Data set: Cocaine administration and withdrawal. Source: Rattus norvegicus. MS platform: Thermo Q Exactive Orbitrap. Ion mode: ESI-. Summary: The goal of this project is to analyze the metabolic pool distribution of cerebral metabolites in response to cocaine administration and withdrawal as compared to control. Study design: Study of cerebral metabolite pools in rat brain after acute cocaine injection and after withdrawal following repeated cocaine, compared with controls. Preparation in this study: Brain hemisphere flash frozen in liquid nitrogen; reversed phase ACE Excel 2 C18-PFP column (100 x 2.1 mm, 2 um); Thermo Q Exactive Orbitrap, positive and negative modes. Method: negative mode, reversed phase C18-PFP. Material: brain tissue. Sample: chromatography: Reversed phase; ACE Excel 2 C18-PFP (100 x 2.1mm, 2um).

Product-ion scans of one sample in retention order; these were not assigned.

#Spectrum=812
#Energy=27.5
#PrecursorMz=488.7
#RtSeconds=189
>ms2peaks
227.0 [4.9]
228.1 [2.3]
241.9 [57.3]
243.0 [61.3]
244.0 [100.0]
245.0 [56.2]
408.2 [2.6]
$$$$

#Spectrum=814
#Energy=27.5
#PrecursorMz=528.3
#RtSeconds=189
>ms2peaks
300.2 [5.4]
301.1 [2.0]
334.2 [27.9]
335.2 [6.0]
358.3 [2.3]
366.1 [100.0]
367.2 [15.6]
390.2 [4.0]
508.9 [9.4]
510.0 [4.9]
511.0 [2.5]
$$$$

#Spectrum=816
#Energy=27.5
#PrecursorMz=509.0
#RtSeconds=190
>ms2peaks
225.0 [17.0]
225.8 [2.7]
226.9 [17.2]
241.9 [100.0]
243.1 [27.0]
243.9 [90.8]
245.0 [8.1]
263.0 [4.4]
265.1 [2.5]
$$$$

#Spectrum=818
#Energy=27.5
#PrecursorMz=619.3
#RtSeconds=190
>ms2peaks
208.1 [22.3]
211.1 [17.4]
226.1 [25.8]
227.1 [3.8]
264.2 [8.6]
355.8 [5.4]
365.2 [5.1]
372.8 [3.0]
373.8 [3.3]
375.3 [5.1]
376.2 [4.4]
387.9 [2.9]
409.3 [13.7]
410.2 [3.7]
504.3 [21.3]
505.3 [7.1]
509.3 [4.7]
575.4 [100.0]
576.5 [38.9]
600.1 [3.2]
601.0 [6.5]
601.8 [2.9]
$$$$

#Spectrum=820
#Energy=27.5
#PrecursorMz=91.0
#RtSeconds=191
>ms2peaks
59.0 [5.0]
71.0 [8.5]
88.9 [4.3]
90.9 [100.0]
$$$$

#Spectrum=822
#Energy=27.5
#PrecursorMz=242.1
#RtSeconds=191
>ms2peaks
223.0 [3.0]
224.9 [100.0]
226.0 [9.7]
$$$$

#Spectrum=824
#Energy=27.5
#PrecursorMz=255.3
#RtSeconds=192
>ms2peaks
113.0 [6.9]
135.1 [5.9]
167.1 [15.3]
169.2 [6.1]
181.0 [5.9]
184.0 [8.7]
191.9 [6.6]
193.2 [14.5]
210.1 [16.9]
211.0 [100.0]
212.0 [56.2]
221.5 [7.6]
222.2 [5.9]
224.3 [5.6]
227.1 [27.9]
236.1 [61.1]
237.0 [73.5]
238.1 [20.8]
240.2 [35.0]
240.8 [24.7]
249.3 [19.9]
255.2 [84.1]
$$$$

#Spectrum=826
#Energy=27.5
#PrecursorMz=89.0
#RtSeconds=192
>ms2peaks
88.9 [100.0]
$$$$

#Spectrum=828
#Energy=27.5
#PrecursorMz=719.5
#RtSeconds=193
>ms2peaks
365.0 [14.7]
449.1 [21.1]
587.5 [22.5]
589.3 [18.1]
603.8 [13.6]
607.1 [60.8]
616.8 [13.9]
627.4 [15.3]
636.2 [15.6]
657.0 [15.6]
658.0 [12.8]
674.3 [53.3]
675.1 [47.3]
676.4 [49.0]
691.0 [21.9]
698.2 [20.8]
700.0 [100.0]
700.7 [64.4]
701.6 [22.4]
702.2 [23.9]
703.7 [14.9]
709.9 [14.2]
$$$$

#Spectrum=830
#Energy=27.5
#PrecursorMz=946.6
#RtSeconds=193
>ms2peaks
482.3 [23.1]
483.5 [4.6]
829.4 [2.1]
898.5 [7.4]
899.4 [4.7]
916.5 [100.0]
917.5 [44.0]
928.4 [30.4]
929.5 [12.4]
$$$$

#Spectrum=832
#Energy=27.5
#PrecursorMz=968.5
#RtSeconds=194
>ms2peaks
447.3 [2.4]
504.3 [36.3]
505.4 [6.8]
938.4 [100.0]
939.4 [56.0]
950.4 [12.4]
951.5 [6.9]
$$$$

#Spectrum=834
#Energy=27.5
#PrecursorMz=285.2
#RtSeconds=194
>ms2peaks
113.1 [5.7]
131.0 [100.0]
132.1 [6.3]
169.5 [8.1]
194.1 [10.8]
197.2 [46.4]
210.1 [33.6]
211.2 [15.8]
222.0 [9.3]
223.2 [13.2]
224.0 [6.2]
237.1 [5.7]
239.9 [10.4]
241.1 [98.0]
241.9 [10.1]
253.0 [4.4]
256.1 [4.7]
257.1 [8.5]
258.1 [6.7]
266.0 [12.5]
267.0 [25.8]
268.2 [4.0]
$$$$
